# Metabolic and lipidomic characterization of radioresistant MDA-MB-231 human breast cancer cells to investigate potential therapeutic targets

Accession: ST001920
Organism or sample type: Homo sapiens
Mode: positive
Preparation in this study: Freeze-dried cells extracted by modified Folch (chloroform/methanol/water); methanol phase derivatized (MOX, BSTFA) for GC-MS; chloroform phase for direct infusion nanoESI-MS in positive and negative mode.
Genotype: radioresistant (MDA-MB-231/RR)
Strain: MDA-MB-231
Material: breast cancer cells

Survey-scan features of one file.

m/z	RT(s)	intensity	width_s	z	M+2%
788.4	18	4.6e4	1	1	-
506.6	18	9.7e4	8	-	-
1013.4	19	4.6e4	4	-	-
610.0	19	3.5e4	9	-	-
819.2	19	5.6e4	6	-	-
761.6	19	5.1e4	4	1	-
732.5	19	4.1e4	3	-	-
1009.2	19	3.9e4	8	-	-
594.8	19	4.1e4	4	-	-
611.0	19	3.8e4	7	-	-
760.0	19	4.2e4	2	-	-
507.6	20	4.8e4	4	-	-
819.2	20	6.0e4	12	-	-
818.3	20	3.8e4	7	-	-
803.8	20	5.6e4	1	-	-
799.9	20	4.2e4	5	-	-
760.5	20	8.9e4	7	-	-
788.8	20	3.9e4	1	-	-
787.1	21	8.3e4	7	1	-
1013.7	21	3.6e4	3	-	-
801.1	21	7.3e4	4	-	-
761.7	21	5.0e4	4	-	-
786.0	21	5.3e4	1	-	-
732.6	21	5.1e4	4	-	-
594.8	21	4.0e4	8	-	-
608.6	21	3.7e4	4	-	-
720.5	21	3.7e4	6	1	-
1011.0	21	9.6e4	5	-	-
786.7	21	8.8e4	6	-	-
803.6	22	9.0e4	3	-	-
805.0	22	3.6e4	4	-	-
1012.6	22	9.4e4	2	1	-
786.0	22	4.6e4	3	-	-
608.9	22	4.4e4	13	-	-
507.6	22	4.1e4	7	-	-
758.5	22	3.6e4	8	-	-
585.1	22	6.2e4	10	-	-
585.6	22	4.2e4	1	-	-
895.7	22	3.5e4	12	-	-
895.9	22	3.4e4	6	-	-
802.9	22	1.0e5	13	-	-
788.3	22	5.5e4	11	-	-
1010.5	22	5.0e4	3	-	-
819.3	23	5.7e4	3	-	-
818.8	23	5.3e4	3	-	-
760.6	23	8.9e4	3	1	-
592.8	23	3.7e4	22	-	-
1012.2	23	9.4e4	8	-	-
803.1	23	9.3e4	3	-	-
506.6	23	8.8e4	4	-	-
802.4	23	7.5e4	8	-	-
816.8	23	4.0e4	3	-	-
800.9	24	7.7e4	14	-	-
788.4	24	5.0e4	14	-	-
610.8	24	4.4e4	19	-	-
1011.3	24	1.1e5	8	-	-
610.7	24	3.6e4	5	-	-
703.5	24	3.5e4	7	-	-
1009.3	24	3.9e4	7	-	-
584.8	25	4.2e4	1	-	-
608.9	25	4.1e4	10	-	-
800.4	25	5.8e4	3	-	-
800.7	25	8.1e4	7	-	-
732.7	25	4.0e4	1	-	-
786.0	26	3.8e4	2	-	-
788.6	26	4.8e4	4	-	-
761.6	26	5.4e4	4	-	-
786.6	26	9.0e4	4	-	-
609.8	26	4.2e4	16	-	-
819.1	26	5.8e4	4	-	-
609.0	26	3.9e4	9	-	-
1009.5	26	3.7e4	4	-	-
507.6	27	4.7e4	4	-	-
1012.2	27	1.0e5	16	-	-
585.3	27	4.5e4	1	-	-
760.5	27	9.8e4	9	1	-
1010.5	27	5.2e4	5	-	-
594.8	27	4.1e4	8	-	-
895.6	27	3.5e4	2	-	-
818.2	27	3.5e4	2	-	-
506.6	27	9.2e4	6	-	-
1013.2	27	5.9e4	18	-	-
760.1	27	5.4e4	1	-	-
788.4	27	5.1e4	3	-	-
1011.3	27	1.1e5	7	-	-
1012.6	27	7.1e4	3	1	-
786.8	27	9.1e4	12	1	-
610.0	27	3.6e4	3	-	-
734.5	27	3.5e4	4	-	-
817.1	27	3.4e4	11	-	-
1011.1	28	1.0e5	2	-	-
720.3	28	3.6e4	6	1	-
786.5	28	8.4e4	4	-	-
818.8	28	5.4e4	12	-	-
584.8	28	5.3e4	0	-	-
760.6	28	8.6e4	2	-	-
1009.5	28	4.0e4	3	-	-
758.7	28	3.6e4	9	-	-
1035.8	28	3.4e4	3	-	-
802.9	29	1.2e5	10	-	-
585.2	29	7.4e4	10	1	-
611.2	29	4.0e4	6	-	-
608.9	29	3.7e4	10	-	-
593.0	29	3.5e4	17	-	-
820.1	29	3.5e4	2	-	-
732.5	29	5.6e4	10	-	-
1010.7	29	5.4e4	3	-	-
1012.6	29	7.5e4	6	-	-
802.7	30	8.7e4	4	1	-
818.8	30	6.1e4	9	-	-
788.0	30	6.1e4	8	-	-
585.0	30	6.3e4	9	-	-
1013.5	30	4.5e4	2	-	-
506.6	31	9.3e4	5	1	19
761.5	31	5.0e4	7	-	-
1011.4	31	1.1e5	4	-	-
801.7	31	6.6e4	11	-	-
800.4	31	6.1e4	1	-	-
804.0	31	6.8e4	13	-	-
732.6	31	4.7e4	6	-	-
592.8	31	4.3e4	6	-	-
816.9	31	4.0e4	5	-	-
586.2	31	3.5e4	4	1	-
584.6	31	3.5e4	4	-	-
804.2	31	5.9e4	14	-	-
802.4	32	7.0e4	1	-	-
609.0	32	4.0e4	12	-	-
820.0	32	3.8e4	11	-	-
578.8	32	3.4e4	5	-	-
1011.9	32	9.1e4	5	-	-
1011.2	32	1.1e5	4	-	-
594.9	33	4.1e4	11	-	-
802.7	33	9.9e4	8	-	-
787.6	33	6.2e4	7	-	-
1009.2	33	3.6e4	13	-	-
578.6	33	3.6e4	2	-	-
611.0	33	4.0e4	5	-	-
761.1	33	4.1e4	1	-	-
720.4	33	4.1e4	7	-	-
585.1	33	6.4e4	6	-	-
758.4	33	3.6e4	8	-	-
895.8	33	3.6e4	11	-	-
579.0	33	3.5e4	2	-	-
506.6	34	1.0e5	6	-	-
800.2	34	5.3e4	2	-	-
816.6	34	4.2e4	3	-	-
1013.3	34	4.4e4	2	1	-
800.9	34	8.5e4	6	-	-
610.2	34	3.5e4	5	-	-
593.0	34	3.4e4	7	-	-
610.9	34	4.2e4	2	-	-
585.4	34	5.6e4	3	-	-
594.4	35	3.9e4	10	-	-
895.9	35	3.7e4	3	-	-
786.2	35	5.9e4	1	-	-
760.2	35	6.3e4	1	-	-
1012.3	35	8.3e4	14	-	-
1010.2	35	3.4e4	4	-	-
798.8	35	3.4e4	14	-	-
1010.5	35	5.3e4	6	-	-
787.3	35	8.2e4	10	-	-
761.5	35	5.3e4	10	-	-
802.6	36	1.0e5	10	1	-
786.5	36	9.1e4	7	-	-
800.1	36	3.7e4	7	-	-
1011.5	36	1.1e5	4	-	-
1011.9	36	8.2e4	6	-	-
819.0	36	6.4e4	21	-	-
760.6	36	8.9e4	9	-	-
801.6	36	7.4e4	9	-	-
507.6	36	4.1e4	4	-	-
819.7	36	4.2e4	7	-	-
594.5	36	3.7e4	2	-	-
802.1	36	6.9e4	13	-	-
720.4	36	4.4e4	4	-	-
804.3	37	5.1e4	3	-	-
609.1	37	3.8e4	5	-	-
800.8	37	8.6e4	20	-	-
1010.6	37	5.3e4	3	-	-
586.1	37	3.7e4	11	-	-
819.3	37	5.5e4	7	-	-
1012.2	37	8.8e4	8	-	-
610.9	37	4.1e4	7	-	-
761.6	38	5.8e4	2	-	-
608.9	38	3.8e4	1	-	-
818.4	38	4.5e4	1	-	-
787.3	38	7.9e4	6	-	-
817.0	38	4.1e4	7	-	-
592.9	38	4.2e4	6	-	-
610.1	38	4.1e4	4	-	-
593.3	38	3.7e4	1	-	-
786.6	39	8.2e4	11	-	-
611.0	39	3.8e4	2	-	-
1010.4	39	3.6e4	3	-	-
786.9	39	8.4e4	3	-	-
801.9	39	6.4e4	5	-	-
507.6	39	4.5e4	7	-	-
1012.4	39	9.1e4	9	-	-
585.1	39	6.0e4	3	-	-
758.3	39	3.5e4	7	-	-
732.5	40	4.5e4	6	-	-
1010.8	40	7.7e4	2	-	-
788.2	40	5.4e4	11	-	-
1009.5	40	3.4e4	10	-	-
760.5	40	9.7e4	9	-	-
800.1	40	4.5e4	1	-	-
1011.4	40	1.1e5	6	-	-
720.4	40	3.7e4	4	-	-
594.3	40	3.9e4	5	-	-
789.3	40	3.5e4	4	-	-
1011.2	40	1.1e5	5	-	-
760.7	40	8.5e4	2	-	-
802.7	41	9.7e4	6	-	-
506.6	41	9.3e4	5	-	-
1010.3	41	3.7e4	2	-	-
895.9	41	3.7e4	9	-	-
761.5	41	5.4e4	6	1	26
819.9	41	5.0e4	2	-	-
594.7	41	4.4e4	12	-	-
788.6	41	5.4e4	11	-	-
610.7	41	5.1e4	6	-	-
761.1	41	3.9e4	3	-	-
768.4	41	3.6e4	5	-	-
799.9	41	3.5e4	2	-	-
788.3	42	5.6e4	11	-	-
732.7	42	3.7e4	1	-	-
895.7	42	3.5e4	8	-	-
585.1	42	5.8e4	7	-	-
720.4	42	3.4e4	5	-	-
786.7	42	9.0e4	12	-	-
760.1	42	6.6e4	2	-	-
804.1	42	6.0e4	6	-	-
786.0	42	3.7e4	3	-	-
1013.3	43	5.4e4	3	-	-
804.3	43	4.7e4	2	-	-
595.2	43	3.5e4	3	-	-
506.6	43	1.1e5	11	-	-
732.6	43	6.1e4	8	1	-
758.5	43	3.9e4	6	-	-
592.7	43	3.8e4	4	-	-
1011.0	44	1.1e5	3	-	-
1009.1	44	3.5e4	2	-	-
595.0	44	4.3e4	13	1	28
801.5	44	7.3e4	19	-	-
786.8	44	9.5e4	19	-	-
818.9	44	6.6e4	11	-	-
1011.8	44	8.8e4	3	-	-
788.1	45	7.0e4	8	1	-
1009.4	45	3.6e4	5	-	-
1011.4	45	1.2e5	7	-	-
817.2	45	4.3e4	14	-	-
1013.9	45	3.7e4	5	-	-
820.2	45	3.7e4	3	-	-
585.4	45	5.2e4	1	-	-
760.7	45	7.6e4	1	1	-
819.9	45	4.3e4	11	-	-
608.8	45	4.5e4	12	-	-
819.3	45	5.1e4	10	-	-
610.1	45	4.1e4	7	-	-
578.8	45	3.7e4	16	1	-
732.5	46	4.7e4	6	-	-
608.5	46	3.6e4	3	-	-
1011.4	46	1.2e5	7	-	-
585.1	46	5.4e4	7	-	-
1010.6	46	5.3e4	4	-	-
610.9	46	4.8e4	11	1	-
507.7	46	3.6e4	1	-	-
789.0	46	3.6e4	10	-	-
593.8	46	3.5e4	2	-	-
802.7	46	9.9e4	8	-	-
761.5	46	6.0e4	15	-	-
610.4	46	3.7e4	1	-	-
507.5	46	4.7e4	8	1	-
801.6	46	6.1e4	6	-	-
818.0	46	3.5e4	5	-	-
761.7	47	4.8e4	4	-	-
1012.4	47	7.4e4	4	-	-
758.6	47	4.0e4	4	-	-
1012.0	47	6.2e4	1	-	-
732.5	47	4.6e4	3	1	-
1009.2	48	3.5e4	8	-	-
611.4	48	3.5e4	2	-	-
1010.8	48	7.9e4	4	-	-
802.3	48	6.4e4	3	-	-
610.4	48	3.9e4	6	-	-
820.2	48	4.1e4	4	-	-
585.1	48	7.1e4	6	1	-
507.6	48	4.6e4	6	-	-
758.5	48	3.5e4	3	-	-
803.0	48	9.9e4	12	-	-
594.5	48	3.9e4	7	-	-
594.9	48	4.5e4	8	-	-
895.6	48	3.6e4	4	-	-
787.6	49	6.4e4	6	-	-
804.7	49	3.9e4	3	-	-
799.9	49	3.5e4	6	-	-
819.1	49	6.6e4	8	-	-
800.5	49	6.6e4	2	-	-
578.4	49	4.2e4	4	-	-
761.2	49	4.0e4	6	-	-
805.1	49	3.5e4	15	-	-
585.2	49	6.2e4	6	-	-
818.5	49	4.9e4	1	-	-
732.5	50	5.0e4	4	-	-
592.7	50	4.0e4	3	-	-
802.5	50	9.3e4	7	-	-
786.0	50	3.6e4	2	-	-
1013.4	50	5.2e4	17	-	-
800.0	50	3.5e4	2	-	-
818.8	50	6.0e4	7	-	-
761.8	50	4.8e4	2	-	-
819.5	50	5.2e4	4	-	-
585.4	50	4.0e4	0	-	-
611.0	51	4.8e4	9	-	-
785.9	51	4.0e4	3	-	-
608.4	51	3.9e4	6	-	-
820.1	51	3.8e4	16	-	-
758.5	51	3.6e4	1	-	-
1011.6	51	1.0e5	5	-	-
761.2	51	4.3e4	1	-	-
609.0	51	4.5e4	7	-	-
594.4	52	3.8e4	16	-	-
789.5	52	3.4e4	6	-	-
610.7	52	4.6e4	9	-	-
800.2	52	3.7e4	2	-	-
1012.4	52	8.7e4	5	-	-
818.3	52	4.0e4	5	-	-
720.5	52	3.8e4	7	-	-
758.3	52	3.6e4	8	-	-
801.1	53	7.7e4	13	-	-
760.7	53	9.2e4	3	1	-
819.5	53	3.7e4	3	-	-
1014.2	53	3.6e4	4	-	-
584.7	53	4.0e4	2	-	-
594.8	53	4.0e4	4	-	-
800.2	54	4.5e4	1	-	-
614.9	54	3.9e4	2	-	-
788.0	54	6.0e4	10	-	-
1009.2	54	3.7e4	5	-	-
1011.4	54	1.2e5	2	-	-
801.7	54	5.3e4	4	-	-
585.2	54	6.5e4	4	-	-
732.5	54	4.4e4	4	-	-
593.0	54	3.6e4	6	-	-
804.0	54	6.5e4	14	-	-
819.0	54	5.9e4	11	-	-
610.9	54	4.7e4	1	-	-
800.5	55	6.5e4	4	-	-
732.5	55	5.0e4	6	-	-
1011.0	55	9.6e4	8	-	-
1010.2	55	3.8e4	7	-	-
720.5	55	3.6e4	3	1	-
804.6	55	4.8e4	3	-	-
507.6	55	4.0e4	3	-	-
592.9	55	3.4e4	14	-	-
1010.6	55	5.0e4	2	-	-
787.1	55	8.8e4	10	-	-
532.3	55	3.4e4	3	-	-
818.8	55	5.3e4	3	-	-
801.2	56	7.4e4	13	-	-
578.8	56	3.8e4	16	-	-
820.2	56	4.7e4	4	-	-
608.8	56	3.9e4	16	-	-
720.3	56	3.5e4	7	-	-
822.6	56	3.5e4	1	-	-
800.6	56	7.3e4	10	-	-
1010.6	56	5.3e4	1	-	-
800.1	56	4.9e4	3	-	-
592.8	56	3.7e4	2	-	-
760.5	56	9.2e4	14	-	-
803.1	57	1.0e5	11	-	-
788.4	57	4.8e4	3	-	-
1009.4	57	3.7e4	15	-	-
584.9	57	5.4e4	3	-	-
761.5	57	5.8e4	4	-	-
585.1	57	6.1e4	4	-	-
1009.2	57	3.5e4	1	-	-
787.0	57	8.9e4	1	-	-
758.7	57	3.9e4	2	-	-
802.7	57	9.5e4	7	-	-
594.5	57	3.5e4	4	-	-
506.6	57	9.9e4	4	-	-
592.9	57	3.5e4	10	-	-
803.7	58	6.4e4	4	-	-
595.0	58	4.4e4	12	-	-
804.0	58	6.6e4	12	-	-
1010.5	58	4.7e4	1	-	-
786.1	58	4.6e4	3	-	-
761.6	59	4.8e4	4	-	-
787.3	59	8.4e4	13	-	-
610.6	59	3.9e4	9	-	-
819.9	59	3.7e4	6	-	-
609.2	59	4.5e4	7	-	-
506.7	59	8.0e4	1	-	-
1012.7	59	7.6e4	3	-	-
720.5	59	3.6e4	8	-	-
1011.2	59	1.1e5	3	-	-
507.6	59	4.9e4	10	-	-
802.9	60	9.3e4	2	-	-
1010.5	60	5.8e4	3	-	-
